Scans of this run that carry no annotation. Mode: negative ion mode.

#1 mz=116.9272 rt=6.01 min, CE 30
'59.042': 400
'59.889': 418
'73.028': 1088
'99.924': 2054
'116.927': 10000

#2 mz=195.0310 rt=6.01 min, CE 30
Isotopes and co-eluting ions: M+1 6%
'59.012': 937
'60.012': 305
'61.009': 955
'89.003': 1738
'116.998': 876
'119.015': 325
'130.991': 3215
'148.984': 293
'154.992': 511
'160.840': 10000
'175.000': 386
'190.999': 606
'193.015': 765
'195.030': 511

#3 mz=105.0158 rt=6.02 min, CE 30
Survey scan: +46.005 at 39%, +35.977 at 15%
'72.925': 6177
'105.018': 10000

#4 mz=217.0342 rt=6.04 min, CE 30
'86.009': 498
'87.005': 360
'94.013': 196
'112.984': 248
'114.019': 207
'138.022': 230
'172.854': 234
'176.127': 220
'217.033': 10000

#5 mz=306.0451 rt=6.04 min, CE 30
'72.927': 1569
'130.015': 1171
'131.012': 1606
'143.045': 1495
'173.027': 1738
'174.022': 8101
'175.020': 10000
'218.031': 1145
'243.031': 1072
'262.039': 2120
'265.817': 1243
'287.040': 2886
'288.034': 6636
'289.029': 2705

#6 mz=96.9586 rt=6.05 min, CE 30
'78.957': 6528
'79.956': 486
'96.958': 10000

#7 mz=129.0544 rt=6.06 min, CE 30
'71.506': 10000
'82.667': 7139
'89.213': 6714

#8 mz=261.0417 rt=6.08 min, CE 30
'129.020': 2864
'130.015': 10000
'131.012': 6782
'217.033': 1530
'218.031': 2751
'219.027': 507
'243.030': 1053
'244.029': 903
'261.039': 1052

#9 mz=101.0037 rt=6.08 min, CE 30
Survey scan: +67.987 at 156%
'50.213': 1443
'56.446': 1451
'66.280': 1530
'72.927': 2179
'75.593': 1675
'81.374': 1649
'101.003': 10000

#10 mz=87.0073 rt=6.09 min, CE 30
'57.324': 3689
'63.987': 3699
'75.195': 3279
'87.007': 10000

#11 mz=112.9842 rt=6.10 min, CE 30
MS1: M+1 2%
'68.994': 10000
'71.847': 206
'112.984': 421

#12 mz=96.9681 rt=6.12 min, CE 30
'78.957': 10000
'79.956': 741

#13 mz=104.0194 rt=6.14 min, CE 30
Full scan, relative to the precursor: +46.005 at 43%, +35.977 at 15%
'55.102': 4221
'63.353': 4062
'63.581': 4404
'71.620': 10000
'72.523': 3899

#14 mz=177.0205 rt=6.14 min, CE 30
'78.957': 8643
'92.995': 1586
'100.007': 1246
'101.004': 10000
'113.001': 1711
'115.019': 427
'131.014': 830
'141.867': 1381
'146.026': 1118
'147.963': 363
'158.925': 3787
'159.879': 372
'174.009': 311
'175.004': 1869

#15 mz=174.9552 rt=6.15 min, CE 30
'100.008': 468
'101.004': 1024
'118.965': 860
'146.026': 339
'146.959': 10000
'154.992': 280
'160.976': 243
'174.956': 1304

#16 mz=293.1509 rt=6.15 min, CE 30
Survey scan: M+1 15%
'75.107': 309
'107.049': 1899
'130.086': 3752
'131.012': 1021
'141.103': 2052
'187.109': 1871
'219.027': 617
'232.135': 528
'249.160': 462
'293.150': 10000

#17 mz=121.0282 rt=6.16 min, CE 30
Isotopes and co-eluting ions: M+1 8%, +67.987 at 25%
'50.536': 432
'64.457': 507
'71.666': 947
'77.824': 417
'94.516': 495
'121.028': 10000

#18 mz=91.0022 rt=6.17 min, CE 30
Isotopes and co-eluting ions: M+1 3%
'52.003': 7954
'63.942': 9390
'67.037': 8975
'70.082': 7744
'72.878': 10000
'78.893': 9038
'79.954': 9834
'84.020': 9121
'88.092': 8774

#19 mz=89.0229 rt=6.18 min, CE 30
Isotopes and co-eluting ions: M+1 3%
'60.992': 275
'71.012': 265
'72.108': 255
'89.023': 10000

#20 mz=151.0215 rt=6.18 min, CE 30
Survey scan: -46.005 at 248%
'62.028': 917
'104.020': 1929
'105.016': 10000
'130.992': 1296

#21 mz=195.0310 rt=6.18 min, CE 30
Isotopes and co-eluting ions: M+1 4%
'61.009': 1006
'86.099': 277
'88.007': 313
'89.003': 1917
'116.998': 850
'130.991': 4585
'160.840': 10000
'164.835': 367
'190.999': 1098
'193.015': 1074
'195.030': 446

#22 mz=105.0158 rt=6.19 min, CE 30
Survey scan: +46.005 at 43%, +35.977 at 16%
'55.517': 8779
'61.542': 6489
'67.810': 6235
'69.565': 6562
'72.049': 10000
'72.992': 7163
'75.485': 8384

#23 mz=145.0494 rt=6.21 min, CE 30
'68.992': 6481
'72.926': 5287
'93.075': 6105
'101.059': 10000

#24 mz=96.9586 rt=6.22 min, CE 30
'71.103': 132
'78.957': 6104
'79.956': 395
'96.958': 10000

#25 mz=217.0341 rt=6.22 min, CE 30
'86.009': 258
'87.005': 699
'97.064': 414
'111.842': 188
'112.984': 246
'130.015': 346
'131.012': 260
'147.898': 169
'197.003': 221
'197.129': 221
'199.062': 297
'200.019': 199
'217.033': 10000

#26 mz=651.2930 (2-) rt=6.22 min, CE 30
'96.007': 2603
'128.034': 10000
'146.044': 2286
'184.073': 892
'209.094': 1042
'226.119': 3816
'297.157': 3020
'319.139': 701
'337.150': 1747
'355.163': 2507
'453.161': 1567
'510.309': 1877
'528.322': 1979
'572.347': 2255

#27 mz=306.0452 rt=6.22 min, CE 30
'113.076': 948
'129.055': 1440
'130.015': 1641
'131.011': 1534
'173.027': 1494
'174.024': 10000
'175.020': 8691
'214.148': 1097
'218.031': 1287
'244.029': 1111
'262.039': 2128
'287.040': 2769
'288.034': 6519
'289.033': 1429

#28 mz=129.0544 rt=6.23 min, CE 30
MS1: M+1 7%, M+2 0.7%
'71.506': 7090
'92.100': 5435
'100.802': 5542
'129.055': 10000

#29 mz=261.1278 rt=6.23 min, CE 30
'129.020': 2224
'130.015': 10000
'131.012': 6523
'217.033': 1493
'218.031': 2563
'219.027': 363
'243.031': 941
'244.026': 781
'261.128': 4102

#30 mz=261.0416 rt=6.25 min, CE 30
'70.065': 607
'129.020': 2487
'130.015': 10000
'131.012': 6270
'216.039': 208
'217.033': 1735
'218.031': 2678
'219.027': 343
'243.030': 933
'244.030': 891

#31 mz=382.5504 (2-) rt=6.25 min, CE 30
'70.493': 1556
'78.957': 10000
'96.968': 906
'134.046': 4663
'158.925': 1224
'210.999': 657
'272.958': 1002
'339.078': 2045
'346.054': 663
'346.776': 560
'357.095': 950
'408.016': 639
'419.047': 2343
'686.147': 709

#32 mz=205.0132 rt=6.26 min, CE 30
'101.004': 359
'120.990': 228
'125.872': 387
'130.017': 1460
'131.012': 2871
'140.996': 247
'157.862': 527
'158.011': 4292
'159.008': 10000
'164.996': 318
'174.022': 278
'175.019': 801

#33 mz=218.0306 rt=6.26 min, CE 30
'68.994': 119
'86.009': 250
'87.005': 668
'97.064': 113
'101.004': 107
'112.984': 219
'130.017': 214
'131.012': 136
'155.105': 95
'163.898': 94
'173.025': 139
'198.982': 118
'200.019': 151
'218.031': 10000

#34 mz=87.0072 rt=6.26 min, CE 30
'76.918': 4204
'87.007': 10000

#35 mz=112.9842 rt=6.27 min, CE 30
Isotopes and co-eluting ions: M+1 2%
'68.994': 10000
'112.984': 582

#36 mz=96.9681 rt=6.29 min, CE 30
'78.957': 10000
'79.956': 580

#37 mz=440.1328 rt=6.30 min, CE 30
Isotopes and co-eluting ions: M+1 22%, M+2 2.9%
'128.035': 1083
'175.050': 533
'207.038': 386
'220.085': 452
'221.092': 430
'293.079': 2087
'311.091': 10000
'312.094': 633
'353.141': 947
'378.129': 1475
'396.142': 6392
'397.138': 504
'422.122': 1620
'440.135': 6943

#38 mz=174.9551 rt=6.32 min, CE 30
'100.008': 615
'101.004': 964
'118.965': 977
'131.014': 218
'146.959': 10000
'147.963': 226
'154.992': 330
'160.976': 417
'174.956': 1076

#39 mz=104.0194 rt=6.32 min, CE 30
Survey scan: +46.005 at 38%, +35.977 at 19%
'53.183': 6294
'54.437': 5454
'56.118': 5283
'56.555': 5957
'58.469': 7017
'60.069': 5771
'68.385': 5513
'71.620': 10000
'72.804': 6094
'79.944': 6543
'95.308': 6089

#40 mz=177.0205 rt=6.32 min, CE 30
'63.081': 385
'78.957': 10000
'92.995': 1597
'100.007': 1161
'100.111': 415
'101.004': 9644
'113.001': 2056
'115.019': 495
'131.014': 1327
'141.867': 1473
'146.024': 910
'158.924': 3093
'175.004': 1643

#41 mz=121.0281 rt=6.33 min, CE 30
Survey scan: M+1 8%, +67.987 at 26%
'50.019': 465
'53.935': 439
'82.963': 541
'114.941': 521
'121.028': 10000

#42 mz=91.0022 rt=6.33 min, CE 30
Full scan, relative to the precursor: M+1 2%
'52.553': 7021
'70.054': 7046
'72.497': 10000

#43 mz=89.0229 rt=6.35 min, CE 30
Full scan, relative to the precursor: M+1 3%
'59.012': 192
'60.992': 298
'71.012': 235
'89.023': 10000

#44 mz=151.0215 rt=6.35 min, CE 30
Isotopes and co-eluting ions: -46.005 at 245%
'75.960': 994
'89.003': 953
'104.020': 1542
'105.016': 10000
'130.992': 1550

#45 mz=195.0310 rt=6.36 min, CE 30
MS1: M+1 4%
'61.009': 980
'88.008': 358
'89.004': 2039
'116.998': 338
'119.886': 267
'130.991': 4065
'135.903': 293
'151.040': 314
'154.992': 400
'160.840': 10000
'165.892': 518
'190.999': 730
'193.015': 904
'195.030': 617

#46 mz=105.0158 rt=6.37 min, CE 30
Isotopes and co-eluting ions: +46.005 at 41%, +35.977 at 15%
'50.766': 5659
'51.041': 4558
'63.354': 5249
'72.050': 7646
'75.329': 5371
'105.018': 10000

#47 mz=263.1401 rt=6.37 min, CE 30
'91.054': 228
'115.086': 7251
'116.090': 207
'130.017': 1110
'131.012': 10000
'147.044': 1843
'164.071': 1135
'218.031': 445
'219.027': 2448
'219.150': 881
'245.023': 1010
'263.141': 6509

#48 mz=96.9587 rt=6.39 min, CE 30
'78.957': 6235
'79.956': 328
'96.958': 10000

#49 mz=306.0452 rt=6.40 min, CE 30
'130.017': 1302
'131.012': 2410
'173.027': 996
'174.024': 8159
'175.019': 10000
'214.842': 781
'244.026': 1385
'262.039': 1842
'287.040': 2485
'288.034': 6797
'289.033': 2466

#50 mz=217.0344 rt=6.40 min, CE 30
'72.929': 213
'86.008': 846
'87.005': 662
'97.064': 225
'130.017': 272
'155.070': 270
'172.030': 200
'197.003': 222
'199.025': 414
'200.019': 424
'217.033': 10000

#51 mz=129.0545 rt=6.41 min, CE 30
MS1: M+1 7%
'67.139': 6738
'71.510': 10000
'80.580': 5977
'84.103': 7363
'86.001': 7188
'96.006': 6191
'105.267': 6367

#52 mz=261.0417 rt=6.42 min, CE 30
'129.020': 2438
'130.017': 10000
'131.012': 6797
'217.033': 1543
'218.031': 2405
'219.027': 457
'243.030': 891
'244.029': 1013
'261.043': 840

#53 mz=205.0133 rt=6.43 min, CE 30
'66.902': 214
'70.064': 778
'101.004': 219
'120.989': 233
'130.016': 1421
'131.012': 2458
'158.011': 4690
'159.008': 10000
'161.022': 267
'174.022': 308
'175.019': 527
'176.970': 217
'205.013': 337

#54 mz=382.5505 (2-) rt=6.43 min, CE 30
'78.957': 10000
'96.968': 911
'134.045': 5210
'158.925': 1244
'174.980': 650
'210.999': 765
'272.958': 1433
'315.027': 545
'339.079': 2102
'346.054': 660
'357.089': 1622
'408.008': 990
'419.046': 1815
'686.147': 1016

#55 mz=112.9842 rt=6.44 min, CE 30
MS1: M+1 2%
'68.994': 10000
'112.984': 459

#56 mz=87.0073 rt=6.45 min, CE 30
'65.766': 3035
'87.007': 10000

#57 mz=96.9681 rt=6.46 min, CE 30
'78.957': 10000
'79.956': 684

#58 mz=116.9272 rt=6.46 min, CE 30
'73.028': 2026
'98.023': 603
'99.924': 2007
'103.107': 474
'116.927': 10000

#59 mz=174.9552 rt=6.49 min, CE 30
'100.008': 467
'101.004': 802
'118.965': 939
'146.026': 215
'146.961': 10000
'154.992': 231
'160.976': 360
'174.955': 1113

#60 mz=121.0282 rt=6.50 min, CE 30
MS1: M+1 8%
'53.004': 104
'67.016': 94
'72.079': 109
'121.028': 10000

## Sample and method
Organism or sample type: Homo sapiens
Acquired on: Agilent 6545 QTOF
Strain: MDA-MB-231
Material: breast cancer cells
Extract: 80% methanol
Genotype: KDM2B knockdown (shKDM2B)
Run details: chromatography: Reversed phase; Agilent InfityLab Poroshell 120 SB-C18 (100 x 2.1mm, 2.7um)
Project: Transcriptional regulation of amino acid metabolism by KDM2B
